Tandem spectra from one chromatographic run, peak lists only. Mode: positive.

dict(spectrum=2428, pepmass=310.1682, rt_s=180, x=np.array([228.090, 198.077, 180.077, 152.082, 137.030, 136.061, 134.066, 127.081, 121.087, 114.057, 111.042, 107.090, 88.026, 57.072]), ab=np.array([100, 100, 100, 100, 50, 50, 100, 50, 50, 50, 50, 50, 50, 100]))

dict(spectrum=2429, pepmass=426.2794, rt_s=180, x=np.array([405.995, 322.088, 320.333, 310.210, 285.248, 264.709, 254.261, 217.033, 211.207, 167.098, 148.074, 97.051, 95.078, 44.049]), ab=np.array([17, 17, 17, 17, 100, 17, 33, 17, 17, 17, 17, 17, 17, 50]))

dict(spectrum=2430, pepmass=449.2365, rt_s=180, x=np.array([301.119, 285.260, 263.142, 255.134, 247.117, 238.155, 228.104, 218.190, 209.984, 179.085, 170.061, 159.099, 136.070, 97.051]), ab=np.array([50, 100, 50, 50, 50, 50, 50, 50, 50, 50, 100, 100, 50, 50]))

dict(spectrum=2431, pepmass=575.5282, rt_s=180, x=np.array([575.536, 265.267, 137.137, 135.122, 123.121, 121.104, 109.104, 97.103, 95.084, 83.086, 82.064, 81.071, 67.061, 42.925]), ab=np.array([100, 21, 10, 10, 5, 10, 10, 5, 5, 10, 5, 5, 5, 5]))

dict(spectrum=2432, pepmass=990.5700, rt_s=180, x=np.array([990.564, 575.529, 508.286, 369.077, 362.805, 337.159, 277.062, 257.197, 254.078, 230.179, 228.113, 161.816, 158.952, 104.968]), ab=np.array([80, 100, 40, 20, 40, 20, 20, 20, 20, 20, 20, 20, 20, 20]))

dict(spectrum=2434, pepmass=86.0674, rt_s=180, x=np.array([64.971, 62.016, 60.970, 59.976, 58.071, 55.914, 54.907, 51.015, 49.999, 49.071, 48.041, 44.052, 43.021, 41.037]), ab=np.array([100, 86, 86, 86, 100, 86, 86, 86, 86, 86, 86, 100, 86, 86]))

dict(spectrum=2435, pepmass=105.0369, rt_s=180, x=np.array([77.039, 67.978, 60.076, 54.964, 53.037, 51.025, 49.920, 49.008, 47.927, 45.912, 45.066, 43.929, 41.958, 40.035]), ab=np.array([100, 13, 13, 11, 13, 83, 11, 11, 11, 11, 11, 13, 11, 11]))

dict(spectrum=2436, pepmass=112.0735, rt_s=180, x=np.array([95.028, 94.043, 90.118, 89.979, 84.058, 83.057, 82.074, 69.050, 68.017, 67.032, 54.036, 52.019, 44.063, 42.034]), ab=np.array([100, 60, 20, 20, 20, 20, 40, 20, 40, 20, 20, 40, 20, 40]))

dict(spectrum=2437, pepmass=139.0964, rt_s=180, x=np.array([123.918, 121.043, 98.101, 95.061, 94.042, 93.051, 82.059, 70.069, 68.012, 67.033, 66.039, 58.069, 56.017, 43.031]), ab=np.array([50, 100, 50, 50, 50, 50, 50, 50, 50, 50, 100, 50, 50, 50]))

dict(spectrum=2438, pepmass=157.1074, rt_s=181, x=np.array([133.970, 130.065, 115.098, 103.099, 83.064, 74.932, 71.950, 70.065, 67.071, 54.985, 46.979, 43.019, 41.944, 40.919]), ab=np.array([5, 10, 5, 5, 10, 100, 5, 5, 5, 5, 4, 4, 4, 4]))

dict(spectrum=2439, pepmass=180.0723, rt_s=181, x=np.array([105.037, 77.041, 53.042]), ab=np.array([100, 45, 5]))

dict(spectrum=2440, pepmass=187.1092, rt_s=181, x=np.array([112.072, 111.070, 110.065, 105.043, 84.077, 83.060, 82.072, 81.046, 77.039, 74.931, 70.075, 58.999, 58.074, 53.037]), ab=np.array([100, 50, 72, 6, 33, 17, 58, 6, 6, 6, 6, 6, 15, 6]))

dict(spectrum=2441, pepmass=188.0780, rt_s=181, x=np.array([171.060, 146.061, 143.081, 118.067, 113.074, 112.074, 111.075, 110.070, 91.059, 84.088, 83.060, 74.934, 58.075, 46.979]), ab=np.array([36, 54, 54, 100, 36, 90, 36, 36, 36, 36, 36, 36, 36, 18]))

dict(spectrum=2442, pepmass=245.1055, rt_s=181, x=np.array([142.039, 116.078, 113.035, 110.067, 102.043, 86.098, 85.014, 82.070, 80.052, 76.039, 75.026, 70.067, 61.947, 40.023]), ab=np.array([74, 45, 74, 30, 100, 30, 99, 15, 30, 30, 15, 87, 15, 15]))

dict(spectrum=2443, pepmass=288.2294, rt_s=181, x=np.array([288.232, 144.108, 127.115, 88.080, 85.031]), ab=np.array([7, 7, 7, 7, 100]))

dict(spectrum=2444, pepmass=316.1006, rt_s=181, x=np.array([280.278, 256.114, 191.028, 137.019, 135.119, 132.976, 127.077, 106.088, 86.098, 85.030, 82.996, 78.934, 68.929, 67.054]), ab=np.array([67, 100, 67, 67, 33, 33, 33, 67, 33, 100, 33, 33, 33, 33]))

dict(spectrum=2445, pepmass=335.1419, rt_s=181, x=np.array([162.080, 146.072, 144.073, 138.054, 132.117, 116.077, 104.054, 102.058, 98.063, 85.031, 84.045, 76.037, 61.013, 56.050]), ab=np.array([40, 40, 100, 20, 20, 40, 60, 40, 40, 20, 80, 20, 40, 40]))

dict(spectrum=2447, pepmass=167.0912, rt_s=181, x=np.array([150.059, 149.079, 122.064, 121.080, 110.066, 109.082, 94.067, 82.071, 78.917, 78.033, 77.039, 68.015, 67.058, 54.045]), ab=np.array([62, 31, 62, 31, 100, 31, 62, 47, 16, 16, 31, 16, 31, 16]))

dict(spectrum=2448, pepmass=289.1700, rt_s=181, x=np.array([244.145, 226.132, 191.098, 168.146, 163.078, 110.066, 105.075, 95.057, 94.069, 93.070, 91.056, 86.033, 85.032, 58.996]), ab=np.array([40, 100, 40, 60, 60, 40, 40, 20, 20, 20, 40, 60, 40, 20]))

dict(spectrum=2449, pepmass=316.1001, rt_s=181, x=np.array([256.111, 231.021, 149.049, 148.863, 141.958, 130.060, 124.024, 109.027, 101.874, 99.068, 95.086, 86.101, 85.028, 81.034]), ab=np.array([100, 100, 50, 50, 50, 50, 50, 50, 50, 50, 50, 50, 50, 50]))

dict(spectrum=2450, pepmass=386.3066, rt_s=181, x=np.array([386.304, 294.283, 291.279, 222.824, 221.957, 219.889, 218.175, 173.900, 144.153, 130.987, 85.034, 47.010, 45.048, 43.013]), ab=np.array([100, 15, 15, 13, 13, 13, 13, 15, 15, 15, 45, 13, 13, 15]))

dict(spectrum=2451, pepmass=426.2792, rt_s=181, x=np.array([285.252, 254.254, 155.016, 62.061, 44.052]), ab=np.array([100, 12, 8, 8, 22]))

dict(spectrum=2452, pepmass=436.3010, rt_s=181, x=np.array([376.287, 334.113, 331.145, 310.315, 285.247, 269.174, 267.769, 263.169, 224.230, 206.261, 121.889, 86.098, 62.056, 44.048]), ab=np.array([100, 50, 50, 50, 100, 50, 50, 50, 50, 50, 50, 50, 50, 100]))

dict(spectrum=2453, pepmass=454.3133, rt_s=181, x=np.array([313.286, 282.286, 62.059, 44.050]), ab=np.array([100, 6, 10, 46]))

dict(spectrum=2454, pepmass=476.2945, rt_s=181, x=np.array([433.251, 415.238, 313.281, 282.290, 266.176, 238.033, 146.007, 62.061, 44.052]), ab=np.array([26, 13, 100, 5, 5, 5, 5, 5, 5]))

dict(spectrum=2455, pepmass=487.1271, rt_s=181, x=np.array([433.253, 408.155, 384.114, 339.063, 311.076, 258.067, 248.805, 203.862, 186.995, 185.042, 157.199, 155.028, 151.059, 99.058]), ab=np.array([100, 50, 50, 100, 50, 50, 50, 50, 50, 100, 50, 50, 100, 50]))

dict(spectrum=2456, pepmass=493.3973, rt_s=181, x=np.array([440.034, 432.189, 416.123, 415.837, 350.111, 303.929, 303.065, 300.070, 270.217, 261.171, 187.969, 186.086, 184.080, 176.039]), ab=np.array([5, 11, 5, 5, 5, 5, 5, 5, 5, 5, 5, 5, 100, 5]))

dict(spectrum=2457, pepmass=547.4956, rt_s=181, x=np.array([547.503, 466.441, 433.403, 265.262, 209.208, 206.984, 184.080, 172.812, 153.073, 149.146, 137.126, 123.119, 112.983, 109.104]), ab=np.array([100, 17, 17, 17, 8, 8, 8, 8, 8, 8, 8, 8, 8, 17]))

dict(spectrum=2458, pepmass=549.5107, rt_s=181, x=np.array([549.515, 547.477, 532.725, 239.244, 237.240, 97.107, 95.087, 85.102, 81.071, 71.086, 69.067, 67.056, 61.892, 61.082]), ab=np.array([100, 25, 25, 25, 25, 13, 25, 13, 13, 25, 25, 13, 13, 13]))

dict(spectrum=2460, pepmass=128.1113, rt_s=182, x=np.array([118.940, 112.951, 83.089, 70.069, 56.906, 55.059, 53.041, 49.991, 46.981, 46.070, 44.904, 44.050, 42.034, 41.042]), ab=np.array([100, 100, 100, 100, 86, 100, 86, 86, 86, 86, 86, 100, 86, 100]))

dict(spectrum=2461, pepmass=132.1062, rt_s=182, x=np.array([120.918, 115.892, 110.125, 86.064, 72.022, 62.930, 55.911, 54.981, 53.903, 50.010, 47.012, 44.939, 43.983, 41.039]), ab=np.array([100, 100, 100, 100, 100, 100, 86, 86, 86, 86, 86, 100, 86, 86]))

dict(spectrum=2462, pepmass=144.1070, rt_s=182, x=np.array([98.072, 85.066, 75.949, 72.084, 70.066, 63.999, 60.040, 57.036, 56.054, 55.056, 47.007, 45.036, 44.052, 43.018]), ab=np.array([17, 17, 17, 100, 66, 17, 17, 33, 17, 66, 17, 17, 33, 17]))

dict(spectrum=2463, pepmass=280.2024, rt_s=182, x=np.array([262.190, 234.189, 202.056, 150.030, 149.028, 125.098, 122.033, 108.086, 69.075, 65.040, 58.074, 57.072, 55.063, 43.018]), ab=np.array([38, 15, 23, 100, 93, 15, 15, 15, 8, 8, 15, 15, 8, 8]))

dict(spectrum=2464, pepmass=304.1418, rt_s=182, x=np.array([280.108, 241.146, 188.071, 168.859, 155.147, 149.028, 136.032, 113.059, 111.122, 110.854, 98.097, 92.006, 69.075, 58.067]), ab=np.array([100, 100, 100, 100, 100, 50, 50, 50, 100, 50, 50, 50, 50, 50]))

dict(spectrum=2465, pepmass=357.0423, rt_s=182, x=np.array([315.027, 273.015, 255.046, 241.091, 222.273, 205.976, 189.998, 164.011, 92.971, 85.997, 84.099, 74.000, 51.081, 43.009]), ab=np.array([100, 66, 33, 17, 17, 17, 17, 17, 17, 17, 17, 17, 17, 17]))

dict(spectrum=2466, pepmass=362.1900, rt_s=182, x=np.array([315.025, 189.127, 146.070, 122.010, 114.867, 108.056, 104.054, 98.058, 86.097, 72.081, 61.012, 56.074, 55.052, 44.058]), ab=np.array([40, 60, 20, 20, 20, 20, 40, 20, 100, 20, 20, 20, 20, 20]))

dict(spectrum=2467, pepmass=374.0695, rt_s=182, x=np.array([357.043, 315.027, 273.017, 190.007, 136.064, 85.027]), ab=np.array([14, 100, 13, 5, 5, 5]))

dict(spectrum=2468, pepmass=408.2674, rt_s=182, x=np.array([386.119, 350.990, 315.032, 313.087, 306.958, 294.683, 290.117, 272.191, 217.010, 180.113, 159.935, 155.112, 134.156, 79.887]), ab=np.array([33, 33, 100, 33, 33, 33, 33, 33, 33, 33, 33, 33, 33, 33]))

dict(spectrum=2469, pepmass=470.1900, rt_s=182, x=np.array([436.357, 429.168, 333.404, 290.831, 285.257, 280.169, 265.889, 243.134, 184.080, 150.097, 137.070, 136.064, 125.001, 108.845]), ab=np.array([13, 13, 13, 13, 13, 13, 13, 13, 27, 27, 13, 100, 13, 13]))

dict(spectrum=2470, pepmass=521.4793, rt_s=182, x=np.array([228.741, 191.032, 136.061, 135.124, 121.108, 111.116, 108.848, 97.101, 95.093, 93.071, 85.104, 81.071, 79.880, 71.086]), ab=np.array([50, 50, 50, 50, 50, 50, 50, 50, 50, 50, 100, 100, 50, 50]))

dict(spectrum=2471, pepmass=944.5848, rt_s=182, x=np.array([944.594, 825.743, 521.458, 385.285, 339.317, 315.092, 267.769, 244.004, 209.212, 176.159, 170.894, 149.140, 95.088, 54.992]), ab=np.array([100, 50, 50, 50, 50, 25, 25, 25, 25, 25, 25, 25, 25, 25]))

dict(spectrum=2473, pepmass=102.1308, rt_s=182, x=np.array([86.057, 77.970, 74.102, 72.086, 60.956, 60.046, 59.038, 58.066, 46.031, 44.911, 44.000, 43.057, 42.038, 41.046]), ab=np.array([33, 33, 33, 67, 33, 67, 33, 100, 29, 29, 29, 67, 33, 33]))

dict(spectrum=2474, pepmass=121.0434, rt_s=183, x=np.array([106.062, 93.048, 81.054, 78.989, 72.082, 65.013, 51.050, 49.025, 47.953, 46.946, 46.029, 44.931, 43.056, 41.042]), ab=np.array([33, 100, 33, 33, 33, 33, 33, 29, 29, 29, 29, 29, 33, 33]))

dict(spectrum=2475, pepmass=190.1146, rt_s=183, x=np.array([72.083, 55.056, 45.034]), ab=np.array([100, 10, 4]))

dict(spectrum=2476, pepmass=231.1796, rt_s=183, x=np.array([190.011, 171.993, 143.961, 118.088, 86.097, 76.931, 74.935, 72.083, 69.071, 55.055, 44.050, 41.039]), ab=np.array([5, 5, 5, 5, 100, 5, 5, 86, 5, 7, 10, 5]))

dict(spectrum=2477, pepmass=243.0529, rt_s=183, x=np.array([226.118, 151.056, 134.072, 123.057, 113.040, 100.975, 98.978, 95.061, 86.100, 81.073, 76.042, 70.031, 55.020, 54.036]), ab=np.array([31, 76, 31, 100, 76, 31, 46, 46, 46, 31, 46, 31, 31, 31]))

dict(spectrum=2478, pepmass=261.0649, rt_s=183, x=np.array([243.053, 215.060, 205.985, 158.030, 152.040, 140.022, 130.033, 113.011, 112.026, 98.978, 98.008, 96.046, 84.045, 58.996]), ab=np.array([10, 16, 10, 100, 10, 26, 16, 10, 16, 26, 10, 10, 10, 16]))

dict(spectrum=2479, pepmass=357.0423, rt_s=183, x=np.array([290.127, 195.084, 184.895, 169.914, 158.030, 140.985, 139.081, 135.150, 130.072, 122.080, 98.983, 84.969, 84.080, 46.069]), ab=np.array([100, 50, 100, 50, 100, 50, 50, 50, 50, 50, 50, 50, 50, 50]))

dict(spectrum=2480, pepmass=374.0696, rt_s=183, x=np.array([357.046, 315.032, 213.166, 212.035, 210.093, 202.164, 153.996, 152.060, 146.068, 137.065, 136.066, 86.100, 85.027, 46.065]), ab=np.array([32, 100, 16, 16, 16, 16, 16, 16, 16, 32, 81, 32, 32, 32]))

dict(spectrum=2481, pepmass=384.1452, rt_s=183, x=np.array([330.828, 254.849, 210.984, 191.082, 189.878, 173.061, 165.890, 154.094, 145.073, 141.029, 137.063, 117.072, 115.058, 60.048]), ab=np.array([22, 22, 11, 64, 11, 100, 11, 11, 33, 11, 11, 44, 11, 11]))

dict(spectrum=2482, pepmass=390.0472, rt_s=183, x=np.array([200.044, 191.075, 186.976, 184.991, 184.111, 173.069, 168.144, 162.809, 143.007, 136.066, 85.887, 69.884, 64.978, 47.965]), ab=np.array([18, 18, 18, 18, 18, 55, 18, 18, 18, 100, 18, 18, 18, 18]))

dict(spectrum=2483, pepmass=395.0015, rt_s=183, x=np.array([261.010, 259.802, 225.906, 198.795, 190.029, 187.030, 159.069, 154.007, 118.850, 105.030, 103.968, 103.067, 72.082, 52.976]), ab=np.array([100, 100, 100, 100, 100, 100, 100, 100, 100, 100, 100, 100, 100, 100]))

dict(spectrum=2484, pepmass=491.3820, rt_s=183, x=np.array([430.197, 374.192, 318.206, 300.212, 287.150, 205.126, 201.128, 184.076, 146.065, 125.006, 118.088, 104.053, 86.098, 53.047]), ab=np.array([17, 26, 17, 26, 34, 43, 34, 100, 17, 9, 26, 9, 65, 9]))

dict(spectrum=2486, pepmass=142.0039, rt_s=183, x=np.array([101.938, 100.972, 83.006, 82.068, 76.912, 71.052, 62.008, 59.954, 45.911, 44.939, 44.052, 43.033, 40.978, 40.012]), ab=np.array([25, 50, 25, 25, 25, 25, 100, 25, 25, 21, 75, 21, 21, 21]))

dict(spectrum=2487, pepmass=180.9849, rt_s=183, x=np.array([98.978, 71.953, 54.987]), ab=np.array([100, 5, 7]))

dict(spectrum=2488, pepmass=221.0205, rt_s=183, x=np.array([175.008, 98.978, 71.952, 54.987]), ab=np.array([7, 100, 7, 7]))

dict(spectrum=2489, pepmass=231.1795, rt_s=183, x=np.array([86.098, 72.083, 69.075, 55.055, 44.049]), ab=np.array([67, 100, 8, 8, 26]))

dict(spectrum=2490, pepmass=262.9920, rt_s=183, x=np.array([233.098, 232.091, 199.104, 175.014, 136.071, 115.028, 104.995, 101.012, 86.101, 80.052, 74.923, 72.083, 63.027, 57.037]), ab=np.array([50, 100, 50, 50, 50, 50, 100, 50, 25, 25, 25, 50, 50, 25]))

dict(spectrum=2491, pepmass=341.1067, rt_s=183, x=np.array([341.106, 264.073, 214.963, 210.061, 192.047, 124.077, 114.043, 111.940, 98.988, 78.969, 55.022, 52.945, 46.065, 41.058]), ab=np.array([24, 49, 49, 24, 100, 24, 12, 12, 24, 12, 12, 12, 12, 12]))

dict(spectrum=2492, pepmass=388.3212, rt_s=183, x=np.array([388.326, 147.070, 129.056, 114.070, 111.048, 109.101, 101.067, 85.031, 80.110, 71.084, 63.895, 60.001, 55.012, 43.054]), ab=np.array([34, 22, 100, 11, 22, 22, 22, 45, 11, 11, 11, 11, 11, 22]))

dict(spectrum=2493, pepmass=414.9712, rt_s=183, x=np.array([388.323, 256.978, 227.146, 186.028, 183.001, 138.143, 137.012, 136.061, 129.051, 120.025, 118.039, 111.046, 86.097, 78.877]), ab=np.array([67, 100, 67, 33, 33, 33, 33, 67, 33, 33, 33, 33, 100, 33]))

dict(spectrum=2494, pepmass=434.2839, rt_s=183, x=np.array([261.033, 257.956, 256.975, 233.270, 209.229, 193.143, 189.143, 178.114, 133.072, 113.040, 93.011, 80.951, 66.944, 59.065]), ab=np.array([50, 50, 100, 50, 50, 50, 50, 50, 50, 50, 50, 100, 50, 100]))

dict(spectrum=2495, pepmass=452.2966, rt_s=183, x=np.array([311.265, 280.278, 237.229, 216.075, 155.016, 135.120, 62.061, 44.051]), ab=np.array([100, 13, 7, 7, 7, 7, 13, 34]))

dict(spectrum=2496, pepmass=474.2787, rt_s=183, x=np.array([431.238, 311.270, 207.166, 205.936, 195.009, 151.919, 136.056, 133.089, 111.058, 99.933, 99.089, 83.088, 71.916, 64.933]), ab=np.array([75, 100, 25, 25, 50, 25, 25, 25, 50, 25, 25, 25, 25, 25]))

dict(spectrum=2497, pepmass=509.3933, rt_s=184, x=np.array([412.688, 401.795, 331.365, 325.832, 291.241, 262.126, 250.964, 203.128, 198.775, 198.013, 190.999, 184.076, 88.893, 59.057]), ab=np.array([6, 6, 6, 6, 6, 6, 6, 6, 6, 6, 6, 100, 6, 6]))

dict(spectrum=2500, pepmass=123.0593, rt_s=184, x=np.array([123.059, 82.056, 80.051, 78.038, 56.968, 53.040, 42.035, 41.028]), ab=np.array([27, 6, 100, 29, 6, 28, 94, 21]))

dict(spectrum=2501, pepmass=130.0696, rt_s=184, x=np.array([130.070, 128.047, 105.055, 103.055, 84.049, 80.051, 77.039, 71.052, 70.066, 53.901, 53.041, 51.027, 42.026, 41.039]), ab=np.array([100, 13, 13, 58, 9, 9, 87, 9, 18, 4, 9, 4, 4, 9]))

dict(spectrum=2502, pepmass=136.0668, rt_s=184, x=np.array([136.068, 119.039, 109.055, 94.042, 92.025, 67.031]), ab=np.array([36, 100, 5, 15, 19, 8]))

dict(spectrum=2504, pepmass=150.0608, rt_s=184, x=np.array([122.066, 98.977, 94.066, 71.953, 67.056, 66.047, 65.039, 61.011, 60.045, 56.052, 54.986, 53.043, 42.035, 41.039]), ab=np.array([38, 50, 85, 38, 62, 25, 38, 100, 25, 25, 25, 25, 25, 25]))

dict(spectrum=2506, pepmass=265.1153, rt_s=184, x=np.array([178.078, 148.069, 136.066, 112.041, 82.032]), ab=np.array([8, 4, 100, 6, 16]))

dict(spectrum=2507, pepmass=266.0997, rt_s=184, x=np.array([150.059, 137.068, 136.066]), ab=np.array([22, 11, 100]))

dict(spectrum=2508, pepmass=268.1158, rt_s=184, x=np.array([136.066]), ab=np.array([100]))

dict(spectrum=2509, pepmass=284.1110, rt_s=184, x=np.array([136.066]), ab=np.array([100]))

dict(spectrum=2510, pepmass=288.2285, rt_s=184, x=np.array([148.066, 144.108, 136.068, 109.103, 85.031, 60.084]), ab=np.array([6, 6, 47, 6, 100, 6]))

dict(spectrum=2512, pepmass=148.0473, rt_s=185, x=np.array([102.105, 86.993, 85.014, 76.021, 68.051, 62.995, 61.013, 58.997, 57.989, 56.050, 55.018, 44.050, 42.036, 41.038]), ab=np.array([4, 15, 33, 4, 4, 4, 4, 100, 11, 7, 4, 16, 4, 4]))

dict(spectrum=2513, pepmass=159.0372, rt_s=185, x=np.array([132.091, 98.978, 91.063, 85.010, 82.052, 79.906, 76.927, 71.956, 71.070, 68.052, 61.011, 58.997, 54.986, 42.027]), ab=np.array([14, 100, 7, 14, 7, 7, 36, 14, 7, 7, 7, 14, 22, 7]))

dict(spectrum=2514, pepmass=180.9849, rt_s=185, x=np.array([98.978, 54.987]), ab=np.array([100, 7]))

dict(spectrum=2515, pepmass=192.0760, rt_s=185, x=np.array([144.069, 133.034, 104.054, 102.057, 98.977, 98.062, 87.029, 74.025, 68.051, 61.012, 56.051, 43.018]), ab=np.array([8, 23, 46, 11, 16, 64, 9, 9, 13, 81, 100, 10]))

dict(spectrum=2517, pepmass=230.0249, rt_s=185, x=np.array([142.022, 137.078, 136.068, 124.012, 106.969, 98.977, 97.002, 83.089, 82.987, 63.933, 59.061, 56.966, 44.003, 41.009]), ab=np.array([50, 25, 25, 100, 50, 25, 25, 25, 25, 50, 25, 25, 25, 25]))

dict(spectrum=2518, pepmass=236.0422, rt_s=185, x=np.array([177.142, 160.115, 137.076, 136.066, 134.103, 130.065, 124.016, 103.063, 98.983, 96.056, 92.960, 83.011, 74.931, 59.050]), ab=np.array([67, 33, 33, 100, 33, 33, 33, 33, 33, 33, 33, 33, 67, 67]))

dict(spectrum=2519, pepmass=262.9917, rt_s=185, x=np.array([245.102, 233.085, 232.087, 217.064, 176.015, 149.087, 132.010, 129.871, 127.076, 115.028, 104.995, 101.011, 100.033, 98.977]), ab=np.array([67, 67, 100, 67, 67, 67, 33, 33, 67, 33, 100, 33, 33, 33]))

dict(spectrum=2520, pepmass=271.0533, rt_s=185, x=np.array([186.032, 142.025, 138.021, 137.071, 136.061, 124.012, 97.995, 96.996, 82.981]), ab=np.array([23, 9, 7, 5, 5, 100, 9, 5, 7]))

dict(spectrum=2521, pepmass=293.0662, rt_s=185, x=np.array([210.893, 168.131, 159.005, 142.950, 137.071, 136.071, 124.012, 110.977, 105.065, 102.093, 101.060, 98.978, 56.965, 47.045]), ab=np.array([50, 25, 50, 25, 25, 50, 50, 25, 25, 50, 50, 100, 50, 25]))

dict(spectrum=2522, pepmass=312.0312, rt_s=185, x=np.array([270.137, 186.032, 180.090, 142.025, 138.031, 136.066, 126.952, 124.012, 97.992]), ab=np.array([7, 100, 7, 7, 11, 27, 7, 99, 11]))

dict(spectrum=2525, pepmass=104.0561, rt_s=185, x=np.array([61.012, 60.081, 59.077, 58.069, 52.903, 51.062, 49.059, 48.015, 46.924, 45.989, 45.035, 44.052, 43.022, 41.007]), ab=np.array([15, 100, 7, 22, 6, 6, 6, 6, 6, 6, 7, 7, 6, 6]))

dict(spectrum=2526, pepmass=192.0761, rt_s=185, x=np.array([144.069, 133.034, 104.054, 102.059, 98.062, 87.028, 84.047, 74.024, 68.051, 61.012, 56.051, 43.018]), ab=np.array([12, 22, 53, 14, 71, 9, 4, 10, 18, 88, 100, 16]))

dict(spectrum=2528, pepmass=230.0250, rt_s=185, x=np.array([155.143, 138.082, 124.009, 119.152, 105.070, 98.981, 97.995, 94.905, 85.087, 84.090, 69.002, 67.056, 56.965, 54.988]), ab=np.array([20, 20, 100, 20, 20, 20, 20, 20, 20, 20, 20, 40, 20, 20]))

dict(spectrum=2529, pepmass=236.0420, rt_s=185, x=np.array([123.076, 122.097, 103.056, 100.052, 98.977, 96.048, 95.075, 88.088, 85.895, 84.048, 79.058, 74.934, 73.079, 72.061]), ab=np.array([100, 100, 50, 100, 50, 100, 50, 50, 50, 50, 50, 100, 50, 50]))

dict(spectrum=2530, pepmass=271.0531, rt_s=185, x=np.array([186.032, 184.981, 142.022, 138.028, 124.010, 97.991]), ab=np.array([22, 4, 4, 4, 100, 4]))

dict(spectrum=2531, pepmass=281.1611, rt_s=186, x=np.array([263.199, 219.156, 198.984, 152.074, 151.035, 150.059, 149.078, 136.065, 134.062, 124.079, 98.979, 86.101, 57.067, 41.040]), ab=np.array([19, 29, 19, 80, 29, 29, 19, 100, 19, 19, 38, 29, 10, 19]))

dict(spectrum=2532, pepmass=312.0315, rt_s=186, x=np.array([230.025, 186.030, 180.092, 136.065, 124.012, 97.991]), ab=np.array([8, 53, 11, 56, 100, 8]))

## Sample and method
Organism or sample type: Homo sapiens
Acquired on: ABI Sciex 6600 TripleTOF
Sample: material: breast cancer cells; genotype: YEATS4 knockdown; strain: MCF-7; chromatography: Reversed phase; ACQUITY UPLC BEH Amide (100 x 2.1mm,1.7um); sample source: MCF-7 cell
Project: Untargeted metabolomic profile in control and YEATS4 knockdown MCF-7 cells
Repository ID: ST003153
